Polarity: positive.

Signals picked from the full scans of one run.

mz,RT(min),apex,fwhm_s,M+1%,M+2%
663.476,17.36,5.2e1,20,-,-
548.513,17.36,3.9e1,4,-,-
535.508,17.36,3.7e1,6,-,-
764.551,17.36,3.7e1,5,-,-
637.654,17.36,3.5e1,5,-,-
523.507,17.36,2.9e1,17,-,-
654.595,17.36,1.6e1,5,-,-
550.532,17.37,5.6e1,8,-,-
581.592,17.37,3.8e1,5,-,-
603.567,17.37,3.4e1,6,-,-
454.390,17.37,2.1e1,5,-,-
556.592,17.37,2.0e1,3,-,-
662.663,17.38,4.8e1,7,-,-
545.478,17.38,3.3e1,3,-,-
688.682,17.38,2.7e1,9,-,-
570.480,17.38,2.7e1,4,-,-
651.673,17.38,2.6e1,7,-,-
665.686,17.38,2.3e1,5,-,-
609.613,17.39,4.5e1,5,-,-
960.593,17.39,4.1e1,3,-,-
658.634,17.39,3.7e1,13,-,-
508.480,17.39,3.0e1,8,-,-
631.590,17.39,2.8e1,8,-,-
526.439,17.39,2.0e1,5,-,-
893.479,17.39,1.9e1,7,-,-
705.737,17.39,1.8e1,4,-,-
679.476,17.39,1.7e1,6,-,-
552.553,17.39,6.8e1,23,-,-
352.365,17.39,5.7e1,3,-,-
616.584,17.39,4.8e1,4,-,-
644.606,17.39,4.3e1,5,-,-
672.627,17.39,3.4e1,4,-,-
690.689,17.39,3.1e1,13,-,-
273.170,17.39,3.0e1,7,-,-
558.500,17.39,2.8e1,7,-,-
695.496,17.39,2.3e1,3,-,-
506.473,17.39,2.2e1,19,-,-
438.390,17.39,2.0e1,4,-,-
492.457,17.39,1.8e1,4,-,-
590.570,17.40,6.2e1,42,-,-
686.668,17.40,3.0e1,6,-,-
569.463,17.40,1.7e1,3,-,-
608.622,17.41,7.0e1,5,-,-
636.644,17.41,6.3e1,29,-,-
648.652,17.41,5.9e1,5,55,-
182.195,17.41,5.2e1,35,-,-
581.584,17.41,4.2e1,11,-,-
664.682,17.41,4.1e1,10,-,-
607.598,17.41,3.9e1,5,-,-
777.556,17.41,3.4e1,11,-,-
496.475,17.41,3.0e1,5,-,-
549.527,17.41,2.6e1,10,-,-
555.577,17.41,2.5e1,6,-,-
621.446,17.41,2.3e1,7,-,-
519.468,17.41,2.0e1,6,-,-
955.603,17.41,1.8e1,5,-,-
672.646,17.42,3.3e1,5,-,-
656.611,17.42,2.9e1,6,-,-
584.616,17.42,2.7e1,4,-,-
556.577,17.42,2.5e1,13,-,-
639.681,17.42,1.9e1,4,-,-
904.526,17.43,5.8e1,5,-,-
577.551,17.43,3.4e1,10,-,-
487.368,17.43,3.2e1,8,-,-
654.613,17.43,2.7e1,7,-,-
597.612,17.43,2.7e1,4,-,-
525.524,17.43,2.1e1,7,-,-
507.466,17.43,1.9e1,6,-,-
606.596,17.44,7.1e1,3,-,-
866.518,17.44,7.0e1,3,-,-
775.545,17.44,5.3e1,5,-,-
750.517,17.44,4.9e1,3,-,-
574.539,17.44,3.4e1,14,-,-
623.634,17.44,3.4e1,4,-,-
619.597,17.44,3.3e1,7,-,-
583.596,17.44,2.4e1,5,-,-
725.416,17.45,6.7e1,3,-,-
805.477,17.45,6.2e1,3,-,-
610.638,17.45,5.2e1,9,-,-
789.485,17.45,5.0e1,4,-,-
828.517,17.45,3.9e1,3,-,-
595.482,17.45,3.2e1,4,-,-
666.701,17.45,2.5e1,8,-,-
837.581,17.45,2.3e1,4,-,-
497.473,17.45,1.7e1,5,-,-
747.427,17.45,7.0e1,3,-,-
780.539,17.45,5.8e1,3,-,-
646.634,17.45,5.7e1,3,-,-
845.565,17.45,5.7e1,4,-,-
665.357,17.45,5.0e1,4,-,-
630.598,17.45,4.6e1,3,-,-
796.542,17.45,4.0e1,4,-,-
705.382,17.45,3.4e1,3,-,-
882.499,17.45,2.9e1,3,-,-
569.585,17.45,2.7e1,5,-,-
480.451,17.45,2.2e1,5,-,-
598.627,17.45,2.1e1,3,-,-
594.594,17.46,6.5e1,5,54,-
611.630,17.46,2.7e1,9,-,-
692.703,17.46,2.5e1,6,-,-
718.704,17.46,1.8e1,4,-,-
625.659,17.47,2.8e1,18,-,-
512.523,17.47,2.7e1,7,48,-
933.525,17.47,2.2e1,3,-,-
596.608,17.48,6.2e1,5,-,-
429.333,17.48,3.4e1,4,-,-
686.652,17.48,3.4e1,5,-,-
498.499,17.48,3.2e1,8,-,-
628.582,17.48,2.7e1,5,-,-
670.635,17.48,2.6e1,5,-,-
339.353,17.48,2.3e1,4,-,-
519.461,17.48,2.1e1,5,-,-
509.492,17.48,1.7e1,5,-,-
661.479,17.49,6.1e1,4,-,-
568.583,17.49,5.4e1,18,-,-
605.579,17.49,4.9e1,9,-,-
662.656,17.49,4.6e1,7,64,-
621.612,17.49,4.3e1,10,-,-
548.522,17.49,4.2e1,7,-,-
651.662,17.49,3.8e1,5,-,-
642.592,17.49,3.3e1,6,-,-
635.632,17.49,3.2e1,7,-,-
939.598,17.49,3.0e1,8,-,-
685.445,17.49,3.0e1,5,-,-
399.322,17.49,2.3e1,5,-,-
612.649,17.49,2.3e1,6,-,-
511.500,17.49,1.8e1,5,-,-
535.502,17.50,3.5e1,8,-,-
619.607,17.50,3.2e1,4,-,-
558.491,17.50,3.0e1,4,-,-
494.471,17.50,2.5e1,7,-,-
406.336,17.50,2.5e1,6,-,-
677.485,17.50,2.1e1,5,-,-
102.095,17.50,1.6e1,6,-,-
566.565,17.50,7.3e1,11,-,-
576.552,17.50,7.1e1,25,-,-
602.566,17.50,4.8e1,27,-,-
664.671,17.50,4.1e1,8,-,-
565.555,17.50,3.2e1,13,-,-
508.479,17.50,3.1e1,10,-,-
518.470,17.50,2.4e1,7,-,-
542.560,17.50,2.0e1,8,-,-
494.478,17.50,1.9e1,5,-,-
678.696,17.51,3.6e1,14,-,-
658.624,17.52,3.9e1,6,-,-
510.503,17.52,3.4e1,4,-,-
557.458,17.52,3.2e1,4,-,-
586.526,17.52,3.0e1,6,-,-
764.546,17.52,2.7e1,5,-,-
561.528,17.52,2.5e1,7,-,-
265.972,17.52,2.4e1,6,-,-
611.523,17.52,2.1e1,6,-,-
527.437,17.52,1.9e1,5,-,-
893.489,17.52,1.7e1,4,-,-
643.605,17.52,1.7e1,5,-,-
652.660,17.53,4.2e1,7,-,-
591.571,17.53,3.8e1,7,-,-
961.593,17.53,3.6e1,13,-,-
670.618,17.53,3.3e1,4,-,-
565.545,17.53,3.1e1,4,-,-
533.488,17.53,2.9e1,9,-,-
522.504,17.54,5.1e1,14,-,-
582.599,17.54,5.0e1,3,-,-
660.644,17.54,4.9e1,12,52,-
624.650,17.54,4.7e1,4,-,-
548.517,17.54,4.2e1,7,-,-
567.566,17.54,3.7e1,6,-,-
526.535,17.54,3.4e1,3,-,-
521.483,17.54,2.7e1,8,-,-
690.703,17.54,2.6e1,4,-,-
584.610,17.54,2.6e1,7,-,-
547.499,17.54,2.1e1,5,-,-
507.472,17.54,1.8e1,8,-,-
596.614,17.55,6.0e1,9,48,-
650.653,17.55,5.5e1,9,-,-
648.653,17.55,5.4e1,9,-,-
357.267,17.55,4.7e1,11,-,-
644.612,17.55,4.5e1,6,-,-
575.531,17.55,3.8e1,10,-,-
560.516,17.55,3.4e1,11,-,-
546.504,17.55,3.0e1,12,-,-
763.531,17.55,2.9e1,9,-,-
555.571,17.55,2.3e1,6,-,-
505.451,17.55,1.8e1,17,-,-
634.631,17.56,7.2e1,41,-,-
631.596,17.56,4.3e1,9,-,-
587.529,17.56,2.7e1,10,-,-
508.491,17.56,2.6e1,8,-,-
507.460,17.56,2.5e1,5,-,-
523.500,17.56,2.5e1,8,-,-
651.675,17.56,1.9e1,4,-,-
629.572,17.56,1.8e1,4,-,-
540.562,17.56,4.7e1,6,-,-
600.545,17.56,3.6e1,10,-,-
385.292,17.56,3.5e1,9,-,-
534.510,17.56,3.2e1,6,-,-
675.660,17.56,3.1e1,5,-,-
112.091,17.56,2.4e1,15,-,-
543.462,17.56,2.1e1,5,-,-
962.592,17.56,1.6e1,6,-,-
607.591,17.57,3.9e1,3,-,-
574.529,17.57,3.6e1,8,-,-
591.564,17.57,3.2e1,4,-,-
371.281,17.57,2.4e1,5,-,-
680.683,17.57,2.4e1,4,-,-
492.460,17.57,2.0e1,3,-,-
102.130,17.58,4.2e1,17,-,-
563.545,17.58,2.6e1,7,-,-
512.514,17.59,3.5e1,4,-,-
577.556,17.59,3.0e1,4,-,-
217.110,17.59,2.9e1,3,-,-
522.512,17.59,2.9e1,6,-,-
599.508,17.59,2.0e1,4,-,-
671.630,17.59,1.6e1,6,-,-
594.592,17.60,6.7e1,4,-,-
624.638,17.60,4.1e1,4,-,-
401.291,17.60,3.6e1,6,-,-
593.584,17.60,3.3e1,9,-,-
519.462,17.60,2.5e1,6,-,-
583.597,17.60,1.8e1,5,-,-
658.639,17.61,3.8e1,9,-,-
589.554,17.61,3.2e1,5,-,-
145.990,17.61,2.8e1,5,-,-
539.535,17.61,2.6e1,8,-,-
781.194,17.61,2.3e1,3,-,-
718.717,17.61,2.3e1,10,-,-
506.476,17.61,1.9e1,5,-,-
525.525,17.61,1.8e1,4,-,-
679.694,17.61,1.7e1,5,-,-
158.970,17.61,4.9e1,9,-,-
357.263,17.61,4.2e1,6,-,-
644.614,17.61,3.8e1,5,-,-
430.921,17.61,3.7e1,7,-,-
619.592,17.61,3.3e1,2,-,-
520.492,17.61,2.7e1,5,-,-
709.518,17.61,2.5e1,6,-,-
469.927,17.61,2.5e1,5,-,-
304.979,17.61,2.1e1,7,-,-
494.472,17.61,2.0e1,6,-,-
545.479,17.61,1.6e1,3,-,-
226.958,17.62,7.3e1,10,-,-
265.967,17.62,4.9e1,4,-,-
708.507,17.62,2.8e1,4,-,-
764.547,17.62,2.5e1,4,-,-
242.931,17.62,1.7e1,5,-,-
939.608,17.62,1.7e1,7,-,-
628.581,17.63,4.1e1,9,-,-
652.675,17.63,3.7e1,9,-,-
603.563,17.63,2.8e1,6,-,-
750.537,17.63,2.5e1,7,-,-
695.504,17.63,1.9e1,3,-,-
661.487,17.63,1.6e1,4,-,-
562.533,17.64,5.5e1,14,-,-
582.601,17.64,5.4e1,12,-,-
635.631,17.64,3.6e1,6,-,-
129.992,17.64,2.8e1,19,-,-
694.500,17.64,2.6e1,4,-,-
232.017,17.64,1.6e1,3,-,-
486.266,17.65,3.7e1,4,-,-
561.528,17.65,2.6e1,6,-,-
623.631,17.65,2.6e1,3,-,-
575.542,17.65,2.5e1,4,-,-
554.563,17.66,4.2e1,5,-,-
686.647,17.66,3.3e1,5,-,-
573.515,17.66,2.4e1,3,-,-
570.601,17.66,2.4e1,4,-,-
473.358,17.66,2.1e1,7,-,-
632.612,17.67,5.8e1,17,-,-
538.539,17.67,5.6e1,15,-,-
660.633,17.67,4.6e1,5,-,-
638.652,17.67,4.5e1,8,-,-
619.603,17.67,3.1e1,5,-,-
558.508,17.67,2.7e1,8,-,-
362.930,17.67,2.4e1,7,-,-
611.641,17.67,2.3e1,5,-,-
394.366,17.67,1.6e1,3,-,-
415.311,17.67,1.6e1,5,-,-
592.584,17.67,7.5e1,6,-,-
594.602,17.67,6.7e1,5,-,-
648.643,17.67,6.0e1,19,-,-
646.627,17.67,5.9e1,4,-,-
560.520,17.67,4.1e1,20,-,-
591.564,17.67,4.1e1,3,-,-
672.655,17.67,3.2e1,3,-,-
145.987,17.67,2.7e1,4,-,-
645.615,17.67,2.6e1,4,-,-
705.522,17.67,2.4e1,8,-,-
371.286,17.67,2.4e1,7,-,-
542.570,17.67,2.0e1,4,-,-
624.648,17.68,4.1e1,6,-,-
611.629,17.68,3.8e1,9,-,-
637.657,17.68,3.6e1,8,-,-
678.688,17.68,3.5e1,3,-,-
537.523,17.68,3.0e1,9,-,-
675.655,17.68,2.8e1,7,-,-
626.652,17.68,2.7e1,3,-,-
528.553,17.68,2.6e1,9,-,-
677.510,17.68,1.7e1,4,-,-
720.744,17.68,1.7e1,5,-,-
664.678,17.69,4.5e1,10,-,-
579.563,17.69,4.2e1,9,-,-
593.580,17.69,4.0e1,8,-,-
526.544,17.69,3.5e1,3,-,-
563.536,17.69,3.4e1,8,-,-
614.565,17.69,3.4e1,6,-,-
547.505,17.69,2.9e1,3,-,-
698.652,17.69,2.6e1,8,-,-
704.719,17.69,2.5e1,3,-,-
514.532,17.69,1.7e1,4,-,-
606.607,17.70,7.0e1,17,-,-
676.673,17.70,4.4e1,31,-,-
510.498,17.70,3.6e1,3,-,-
631.585,17.70,3.1e1,6,-,-
445.318,17.70,2.8e1,7,-,-
670.641,17.70,2.8e1,3,-,-
473.238,17.70,2.1e1,10,-,-
484.495,17.70,1.9e1,9,-,-
633.623,17.71,3.3e1,6,-,-
357.271,17.71,3.1e1,5,-,-
556.579,17.71,2.2e1,5,-,-
519.472,17.71,2.1e1,3,-,-
511.513,17.71,2.0e1,5,-,-
721.552,17.71,1.6e1,3,-,-
568.591,17.72,5.4e1,7,-,-
540.554,17.72,5.3e1,30,48,29
524.520,17.72,5.1e1,8,-,-
595.605,17.72,4.5e1,17,-,-
633.605,17.72,3.2e1,8,-,-
508.484,17.72,3.1e1,4,-,-
690.700,17.72,2.9e1,5,-,-
406.337,17.72,2.6e1,7,-,-
504.462,17.72,2.1e1,7,-,-
653.698,17.72,1.9e1,3,-,-
331.220,17.72,1.8e1,6,-,-
618.599,17.72,6.5e1,24,-,-
582.593,17.72,6.3e1,11,-,-
650.664,17.72,5.1e1,4,-,-
674.673,17.72,4.0e1,6,-,-
581.586,17.72,3.6e1,4,-,-
688.682,17.72,3.5e1,7,-,-
535.502,17.72,2.8e1,7,-,-
523.506,17.72,2.7e1,5,-,-
686.675,17.72,2.6e1,4,-,-
573.501,17.72,2.4e1,4,-,-
703.550,17.72,2.2e1,5,-,-
583.497,17.72,2.2e1,6,-,-
685.651,17.72,1.7e1,4,-,-
491.448,17.72,1.6e1,3,-,-
592.591,17.73,6.4e1,5,-,-
576.551,17.73,5.5e1,13,-,-
610.626,17.73,5.4e1,9,-,-
656.611,17.73,3.7e1,5,-,-
544.485,17.73,2.7e1,6,-,-
566.575,17.74,7.0e1,8,-,-
616.577,17.74,5.4e1,16,-,-
646.633,17.74,5.4e1,19,-,-
662.661,17.74,4.9e1,4,-,-
522.507,17.74,3.8e1,7,-,-
603.571,17.74,3.8e1,4,-,-
678.701,17.74,3.7e1,4,-,-
512.532,17.74,3.5e1,5,-,-
577.558,17.74,3.4e1,7,-,-
519.462,17.74,2.9e1,3,-,-
708.520,17.74,2.6e1,5,-,-
495.475,17.74,1.9e1,5,-,-
710.689,17.74,1.9e1,3,-,-
580.584,17.75,7.2e1,9,-,-
620.618,17.75,6.9e1,12,-,-
590.566,17.75,5.2e1,3,-,-
574.536,17.75,4.1e1,11,-,-
602.556,17.75,3.7e1,3,-,-
217.108,17.75,3.6e1,11,-,-
652.681,17.75,3.4e1,4,-,-
549.530,17.75,3.0e1,4,-,-
506.467,17.75,2.7e1,7,-,-
685.448,17.75,2.7e1,3,-,-
677.490,17.75,2.6e1,5,-,-
498.501,17.75,2.5e1,4,-,-
763.537,17.75,2.4e1,6,-,-
558.484,17.75,2.1e1,4,-,-
610.635,17.76,5.9e1,6,-,-
636.648,17.76,5.3e1,8,-,-
644.609,17.76,4.4e1,4,58,-
521.477,17.76,2.8e1,6,-,-
571.486,17.76,2.6e1,7,-,-
492.456,17.76,2.4e1,4,-,-
473.357,17.76,2.4e1,3,-,-
543.464,17.76,2.3e1,4,-,-
708.740,17.76,1.7e1,5,-,-
608.614,17.77,7.4e1,3,47,-
622.634,17.77,6.9e1,13,-,-
630.598,17.77,4.7e1,15,-,-
548.524,17.77,4.6e1,12,-,-
664.664,17.77,4.5e1,4,-,-
640.601,17.77,3.3e1,3,-,-
663.477,17.77,3.1e1,4,-,-
557.476,17.77,3.0e1,6,-,-
537.528,17.77,2.9e1,3,-,-
621.613,17.77,2.7e1,3,-,-
716.707,17.77,2.0e1,5,-,-
